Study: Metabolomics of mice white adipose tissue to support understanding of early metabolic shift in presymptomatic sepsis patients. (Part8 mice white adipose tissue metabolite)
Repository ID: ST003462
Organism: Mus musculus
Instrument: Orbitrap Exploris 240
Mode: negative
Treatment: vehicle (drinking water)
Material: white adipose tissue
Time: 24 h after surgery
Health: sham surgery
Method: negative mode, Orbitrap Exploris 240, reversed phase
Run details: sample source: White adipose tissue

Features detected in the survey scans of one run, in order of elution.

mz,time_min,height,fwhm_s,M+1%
215.862,14.62,3.0e4,9,-
165.894,14.63,2.8e4,5,-
482.811,14.63,2.7e4,8,-
394.817,14.63,2.7e4,12,-
530.792,14.63,2.7e4,5,-
488.779,14.63,2.6e4,6,-
100.953,14.64,3.4e4,13,-
624.707,14.65,4.2e4,13,-
147.939,14.65,4.0e4,14,-
325.906,14.65,4.0e4,24,-
355.849,14.65,3.8e4,38,-
557.871,14.65,3.6e4,19,-
522.776,14.65,3.2e4,13,-
224.908,14.66,5.4e4,29,-
218.952,14.66,5.3e4,14,-
158.893,14.66,3.5e4,39,-
209.918,14.66,3.3e4,7,-
146.943,14.66,2.6e4,9,-
402.851,14.66,2.6e4,5,-
319.890,14.67,3.8e4,28,-
538.826,14.67,3.3e4,19,-
333.864,14.67,3.1e4,7,-
186.888,14.67,2.8e4,9,-
178.961,14.68,3.6e4,9,-
350.858,14.68,3.3e4,8,-
561.865,14.68,3.1e4,7,-
260.902,14.68,2.9e4,13,-
594.838,14.69,4.1e4,26,-
206.855,14.69,3.9e4,27,-
202.929,14.69,3.4e4,4,-
214.880,14.69,3.3e4,16,-
123.911,14.69,3.1e4,6,-
187.097,14.69,3.0e4,11,-
340.203,14.69,2.6e4,7,-
414.851,14.71,3.0e4,9,-
292.883,14.71,2.9e4,5,-
348.839,14.71,2.8e4,11,-
330.899,14.71,2.6e4,6,-
221.842,14.71,2.6e4,12,-
464.803,14.72,3.5e4,11,-
324.908,14.72,3.5e4,16,-
304.915,14.73,4.7e4,6,-
556.720,14.73,3.9e4,8,-
403.850,14.73,2.6e4,11,-
219.951,14.74,1.1e5,20,-
244.884,14.74,3.7e4,6,-
159.878,14.74,3.2e4,7,-
455.787,14.75,2.9e4,7,-
105.017,14.75,2.6e4,7,-
102.934,14.76,6.4e4,4,-
744.785,14.76,3.4e4,6,-
264.889,14.76,3.4e4,9,-
756.740,14.76,3.4e4,9,-
426.103,14.76,3.1e4,7,-
259.872,14.76,2.7e4,5,-
306.859,14.77,3.2e4,9,-
544.818,14.78,3.5e4,14,-
284.878,14.78,3.4e4,8,-
538.801,14.78,3.4e4,9,-
102.957,14.78,2.7e4,12,-
488.808,14.79,2.8e4,8,-
141.936,14.79,2.7e4,10,-
321.889,14.80,3.9e4,7,-
142.929,14.80,3.5e4,6,-
327.906,14.80,3.5e4,12,-
89.941,14.80,3.5e4,9,-
407.879,14.80,2.9e4,4,-
507.876,14.82,3.8e4,18,-
365.884,14.82,3.8e4,18,-
425.170,14.82,3.2e4,3,-
535.807,14.82,3.0e4,12,-
191.932,14.83,4.5e4,6,-
101.981,14.83,3.8e4,12,-
262.888,14.83,3.2e4,5,-
541.823,14.83,3.1e4,7,-
126.905,14.83,3.1e4,10,-
324.908,14.83,2.7e4,11,-
397.139,14.84,3.3e4,5,-
134.875,14.84,3.3e4,17,-
483.792,14.84,3.3e4,5,-
330.899,14.84,3.3e4,7,-
225.799,14.85,3.8e4,7,-
165.895,14.85,3.2e4,4,-
117.000,14.85,3.1e4,5,-
128.871,14.85,3.0e4,4,-
553.876,14.85,3.0e4,11,-
199.894,14.86,2.9e4,7,-
522.776,14.86,2.7e4,5,-
174.961,14.86,2.6e4,9,-
209.919,14.87,4.8e4,7,-
186.888,14.87,2.8e4,5,-
319.890,14.88,3.2e4,5,-
327.906,14.88,3.1e4,5,-
732.750,14.88,3.0e4,3,-
100.953,14.88,3.0e4,5,-
388.889,14.88,2.8e4,8,-
343.893,14.89,3.3e4,11,-
275.880,14.89,3.1e4,4,-
173.876,14.89,2.7e4,3,-
152.978,14.90,2.9e4,7,-
238.858,14.91,3.5e4,5,-
244.884,14.91,3.4e4,8,-
264.889,14.91,3.2e4,3,-
778.711,14.91,3.2e4,5,-
482.811,14.91,2.6e4,7,-
284.878,14.94,3.8e4,7,-
186.934,14.94,3.1e4,7,-
444.878,14.94,3.0e4,4,-
302.874,14.95,4.1e4,7,-
